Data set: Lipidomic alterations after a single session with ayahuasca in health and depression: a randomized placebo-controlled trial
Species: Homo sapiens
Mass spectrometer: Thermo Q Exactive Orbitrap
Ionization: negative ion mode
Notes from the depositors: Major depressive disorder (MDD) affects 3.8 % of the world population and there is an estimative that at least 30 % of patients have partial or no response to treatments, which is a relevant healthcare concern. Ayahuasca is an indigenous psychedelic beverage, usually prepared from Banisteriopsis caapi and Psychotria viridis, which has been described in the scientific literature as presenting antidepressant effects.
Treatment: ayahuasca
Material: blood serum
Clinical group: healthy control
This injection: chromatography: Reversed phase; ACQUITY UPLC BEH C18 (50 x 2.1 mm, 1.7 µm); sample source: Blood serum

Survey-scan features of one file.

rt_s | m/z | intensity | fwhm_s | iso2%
180 | 417.2680 | 1.2e5 | 8 | -
181 | 392.9065 | 3.2e5 | 123 | -
181 | 347.2203 | 1.4e5 | 7 | -
181 | 447.2601 | 1.3e5 | 9 | -
181 | 355.0107 | 1.0e5 | 29 | -
181 | 241.1809 | 9.3e4 | 95 | -
182 | 209.9690 | 5.0e5 | 120 | -
182 | 315.9274 | 4.1e5 | 138 | -
182 | 443.2398 | 2.2e5 | 7 | 30
182 | 430.8356 | 2.0e5 | 44 | -
182 | 337.1915 | 9.6e4 | 8 | -
182 | 125.8991 | 9.2e4 | 10 | -
183 | 437.2222 | 3.1e5 | 7 | -
183 | 524.2781 | 2.1e5 | 6 | -
183 | 393.9043 | 1.9e5 | 113 | -
183 | 187.1340 | 9.0e4 | 117 | -
184 | 293.9456 | 1.0e5 | 78 | -
185 | 279.9179 | 2.1e5 | 10 | -
185 | 222.1347 | 1.2e5 | 5 | -
186 | 146.9610 | 1.1e5 | 7 | -
187 | 372.8653 | 1.8e5 | 53 | -
188 | 348.2756 | 3.1e5 | 24 | -
189 | 168.0302 | 9.2e4 | 69 | -
190 | 364.1619 | 1.0e5 | 7 | -
190 | 470.8853 | 9.4e4 | 66 | -
191 | 234.9289 | 1.0e5 | 55 | -
192 | 385.9706 | 1.8e5 | 42 | -
192 | 146.9612 | 1.2e5 | 6 | -
192 | 412.8953 | 1.9e5 | 52 | -
192 | 265.1478 | 8.8e4 | 22 | -
193 | 433.9553 | 1.3e5 | 64 | -
193 | 146.9598 | 1.3e5 | 36 | -
193 | 274.9622 | 9.1e4 | 54 | -
193 | 271.1190 | 8.7e4 | 56 | -
193 | 227.1291 | 8.7e4 | 43 | -
194 | 146.9720 | 1.2e5 | 62 | -
194 | 412.9503 | 1.1e5 | 45 | -
194 | 355.9779 | 4.6e5 | 177 | -
194 | 121.9441 | 4.2e5 | 83 | -
194 | 500.2783 | 2.2e5 | 6 | -
